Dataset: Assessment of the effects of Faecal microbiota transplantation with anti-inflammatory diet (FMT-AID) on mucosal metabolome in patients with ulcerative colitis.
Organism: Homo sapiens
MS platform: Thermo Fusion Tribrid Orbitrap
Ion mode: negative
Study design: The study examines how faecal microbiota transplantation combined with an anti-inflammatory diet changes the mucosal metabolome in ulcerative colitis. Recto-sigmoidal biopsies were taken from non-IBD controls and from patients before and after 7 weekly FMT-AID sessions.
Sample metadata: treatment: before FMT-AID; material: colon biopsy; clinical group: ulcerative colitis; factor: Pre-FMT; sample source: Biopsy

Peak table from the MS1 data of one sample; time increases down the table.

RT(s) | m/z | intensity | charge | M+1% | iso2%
673 | 469.2565 | 1.8e4 | - | - | -
673 | 400.2527 | 1.7e4 | - | - | -
673 | 325.1731 | 1.7e4 | - | - | -
673 | 183.0299 | 1.6e4 | - | - | -
673 | 355.2643 | 1.5e4 | - | - | -
673 | 311.1582 | 1.5e4 | - | - | -
673 | 441.2254 | 1.4e4 | - | - | -
673 | 431.2568 | 1.2e4 | - | - | -
673 | 84.9905 | 1.2e4 | - | - | -
673 | 491.2774 | 9.4e3 | - | - | -
673 | 403.2621 | 9.4e3 | - | - | -
675 | 337.2056 | 4.2e4 | - | - | -
675 | 493.2929 | 3.8e4 | 1 | 41 | -
675 | 299.2018 | 3.4e4 | - | - | -
675 | 182.0458 | 2.0e4 | - | - | -
675 | 303.2002 | 1.9e4 | - | - | -
675 | 180.0302 | 1.1e4 | - | - | -
677 | 634.3340 | 1.0e5 | 1 | 30 | -
677 | 556.3178 | 3.6e4 | - | - | -
677 | 448.2832 | 3.4e4 | - | - | -
677 | 77.2697 | 3.2e4 | - | - | -
677 | 425.2579 | 1.5e4 | - | - | -
677 | 508.2752 | 1.2e4 | - | - | -
677 | 109.0293 | 1.0e4 | - | - | -
677 | 178.9773 | 9.9e3 | - | - | -
677 | 135.0297 | 8.7e3 | - | - | -
679 | 457.2265 | 1.1e5 | 1 | 21 | -
679 | 731.4050 | 6.3e4 | 1 | 39 | 23
679 | 342.2650 | 2.6e4 | - | - | -
679 | 433.2725 | 2.5e4 | - | - | -
679 | 327.1640 | 1.2e4 | - | - | -
679 | 387.2212 | 1.0e4 | - | - | -
680 | 578.2193 | 4.4e4 | - | - | -
680 | 134.8945 | 3.3e4 | - | - | -
680 | 608.2522 | 3.0e4 | - | - | -
680 | 249.1532 | 2.2e4 | - | - | -
680 | 425.2309 | 1.5e4 | - | - | -
680 | 103.0035 | 1.3e4 | - | - | -
680 | 194.0458 | 1.0e4 | - | - | -
682 | 361.2153 | 5.3e4 | - | - | -
682 | 431.1895 | 4.9e4 | - | - | -
682 | 614.2692 | 2.7e4 | - | - | -
682 | 367.2314 | 1.0e4 | - | - | -
684 | 616.3623 | 1.1e5 | 1 | 34 | -
684 | 173.5380 | 5.3e4 | - | - | -
684 | 168.0302 | 1.5e4 | - | - | -
684 | 375.1939 | 9.5e3 | - | - | -
686 | 344.2807 | 5.9e4 | - | - | -
686 | 334.2520 | 3.9e4 | - | - | -
686 | 434.3044 | 3.0e4 | - | - | -
686 | 339.2140 | 1.1e4 | - | - | -
686 | 83.9307 | 9.9e3 | - | - | -
686 | 200.0928 | 9.9e3 | - | - | -
686 | 443.2115 | 9.4e3 | - | - | -
687 | 536.2089 | 5.8e4 | - | - | -
687 | 414.1355 | 2.3e4 | - | - | -
687 | 325.2750 | 1.6e4 | - | - | -
687 | 99.0086 | 1.1e4 | - | - | -
687 | 401.2464 | 9.3e3 | - | - | -
687 | 355.1588 | 8.3e3 | - | - | -
689 | 327.1271 | 5.3e4 | - | - | -
689 | 327.2906 | 4.2e4 | - | - | -
689 | 566.2415 | 3.8e4 | - | - | -
689 | 572.2583 | 3.6e4 | - | - | -
689 | 436.1837 | 3.3e4 | - | - | -
689 | 486.2990 | 3.0e4 | - | - | -
689 | 90.9940 | 2.9e4 | - | - | -
689 | 227.2018 | 1.9e4 | - | - | -
689 | 436.2556 | 1.2e4 | - | - | -
689 | 325.1203 | 1.1e4 | - | - | -
691 | 209.0948 | 6.4e4 | - | - | -
691 | 468.3098 | 3.8e4 | - | - | -
691 | 534.2814 | 2.1e4 | - | - | -
691 | 431.1755 | 2.0e4 | - | - | -
691 | 285.2437 | 1.7e4 | - | - | -
691 | 400.3431 | 1.7e4 | - | - | -
691 | 381.2318 | 1.4e4 | - | - | -
691 | 616.3895 | 1.1e4 | - | - | -
693 | 439.2833 | 1.2e5 | 1 | 24 | 28
693 | 429.1953 | 5.8e4 | - | - | -
693 | 377.1428 | 2.4e4 | - | - | -
693 | 751.5484 | 1.9e4 | - | - | -
693 | 484.2759 | 1.4e4 | - | - | -
693 | 811.5335 | 1.3e4 | - | - | -
693 | 769.5032 | 1.2e4 | - | - | -
693 | 554.3253 | 1.1e4 | - | - | -
693 | 167.0349 | 9.6e3 | - | - | -
695 | 146.9232 | 9.0e4 | - | - | -
695 | 830.5927 | 7.4e4 | 1 | 50 | -
695 | 451.2831 | 3.1e4 | - | - | -
695 | 448.1379 | 2.2e4 | - | - | -
695 | 835.5351 | 1.3e4 | - | - | -
695 | 145.0869 | 1.2e4 | - | - | -
695 | 239.1289 | 1.1e4 | - | - | -
695 | 342.1993 | 1.1e4 | - | - | -
695 | 378.2767 | 8.9e3 | - | - | -
696 | 571.2889 | 6.8e4 | 1 | 29 | -
696 | 425.1483 | 2.3e4 | - | - | -
696 | 100.9354 | 2.2e4 | - | - | -
696 | 506.2869 | 2.1e4 | - | - | -
696 | 522.3247 | 1.3e4 | - | - | -
696 | 778.5669 | 1.3e4 | - | - | -
696 | 512.2784 | 1.2e4 | - | - | -
696 | 276.1721 | 9.9e3 | - | - | -
696 | 138.0195 | 8.9e3 | - | - | -
698 | 455.2477 | 1.1e5 | - | - | -
698 | 277.2175 | 5.0e4 | - | - | -
698 | 550.3517 | 4.4e4 | - | - | -
698 | 391.2257 | 4.1e4 | - | - | -
698 | 750.5453 | 4.0e4 | - | - | -
698 | 692.6205 | 2.8e4 | 1 | 38 | -
698 | 549.2887 | 2.1e4 | - | - | -
698 | 325.1959 | 1.8e4 | - | - | -
698 | 512.3137 | 1.8e4 | - | - | -
698 | 507.2796 | 1.6e4 | - | - | -
698 | 392.2081 | 1.2e4 | - | - | -
698 | 509.3308 | 1.0e4 | - | - | -
698 | 377.2099 | 1.0e4 | - | - | -
700 | 370.2964 | 5.2e4 | - | - | -
700 | 379.1562 | 5.2e4 | 1 | 20 | -
700 | 580.3621 | 5.1e4 | - | - | -
700 | 507.3152 | 3.7e4 | 1 | 26 | -
700 | 145.9235 | 3.6e4 | - | - | -
700 | 562.2246 | 2.9e4 | - | - | -
700 | 360.2677 | 2.8e4 | - | - | -
700 | 631.3833 | 2.7e4 | - | - | -
700 | 598.2741 | 2.7e4 | - | - | -
700 | 479.2476 | 2.3e4 | - | - | -
700 | 441.1269 | 1.3e4 | - | - | -
700 | 493.2635 | 1.3e4 | - | - | -
700 | 543.3368 | 1.3e4 | - | - | -
700 | 101.9413 | 1.3e4 | - | - | -
700 | 312.9729 | 1.2e4 | - | - | -
700 | 479.2843 | 1.1e4 | - | - | -
702 | 541.3207 | 7.0e4 | 1 | 36 | -
702 | 592.2572 | 4.1e4 | - | - | -
702 | 525.3260 | 3.6e4 | - | - | -
702 | 437.2677 | 3.4e4 | - | - | -
702 | 377.1065 | 3.0e4 | - | - | -
702 | 597.3050 | 2.9e4 | - | - | -
702 | 443.2476 | 2.5e4 | - | - | -
702 | 134.9217 | 1.4e4 | - | - | -
702 | 394.1753 | 1.4e4 | - | - | -
702 | 525.2895 | 1.3e4 | - | - | -
702 | 417.2415 | 1.3e4 | - | - | -
702 | 425.2006 | 1.1e4 | - | - | -
702 | 298.2472 | 1.1e4 | - | - | -
703 | 527.3051 | 7.7e4 | - | - | -
703 | 492.3098 | 6.0e4 | 1 | 25 | -
703 | 548.2974 | 3.1e4 | - | - | -
703 | 401.1482 | 2.7e4 | - | - | -
703 | 523.3107 | 1.8e4 | - | - | -
703 | 539.3318 | 1.5e4 | - | - | -
703 | 539.3217 | 1.4e4 | - | - | -
703 | 104.9288 | 1.4e4 | - | - | -
703 | 385.2055 | 1.3e4 | - | - | -
703 | 620.2928 | 1.3e4 | - | - | -
703 | 657.3320 | 1.2e4 | - | - | -
703 | 523.3468 | 1.2e4 | - | - | -
703 | 174.9524 | 1.1e4 | - | - | -
703 | 543.3001 | 1.1e4 | - | - | -
705 | 447.1345 | 9.3e4 | - | - | -
705 | 353.1427 | 6.7e4 | - | - | -
705 | 341.1795 | 1.7e4 | - | - | -
705 | 719.2739 | 1.5e4 | - | - | -
705 | 470.2301 | 1.4e4 | - | - | -
705 | 333.1354 | 1.2e4 | - | - | -
705 | 485.2217 | 1.1e4 | - | - | -
705 | 265.1569 | 1.1e4 | - | - | -
705 | 413.2012 | 1.0e4 | - | - | -
707 | 412.1925 | 4.5e4 | - | - | -
707 | 530.3253 | 2.8e4 | - | - | -
707 | 353.3062 | 1.7e4 | - | - | -
707 | 288.9367 | 1.6e4 | - | - | -
707 | 539.3059 | 1.5e4 | - | - | -
707 | 232.0003 | 1.2e4 | - | - | -
707 | 393.2407 | 1.2e4 | - | - | -
707 | 299.1602 | 1.2e4 | - | - | -
707 | 112.9714 | 1.1e4 | - | - | -
707 | 537.2898 | 1.0e4 | - | - | -
707 | 443.2111 | 1.0e4 | - | - | -
709 | 117.9189 | 7.4e4 | - | - | -
709 | 207.0122 | 3.2e4 | - | - | -
709 | 407.1875 | 2.9e4 | - | - | -
709 | 253.2174 | 2.8e4 | - | - | -
709 | 226.9661 | 2.5e4 | - | - | -
709 | 176.9520 | 1.7e4 | - | - | -
709 | 311.9345 | 1.6e4 | - | - | -
709 | 156.9964 | 1.6e4 | - | - | -
709 | 605.3135 | 1.4e4 | - | - | -
709 | 392.8699 | 1.4e4 | - | - | -
709 | 455.1425 | 1.4e4 | - | - | -
709 | 527.2692 | 1.4e4 | - | - | -
709 | 362.1151 | 1.4e4 | - | - | -
709 | 246.9366 | 1.4e4 | - | - | -
709 | 301.6259 | 1.2e4 | - | - | -
709 | 308.9073 | 1.2e4 | - | - | -
709 | 355.6694 | 1.1e4 | - | - | -
709 | 213.9638 | 1.1e4 | - | - | -
709 | 462.1679 | 1.1e4 | - | - | -
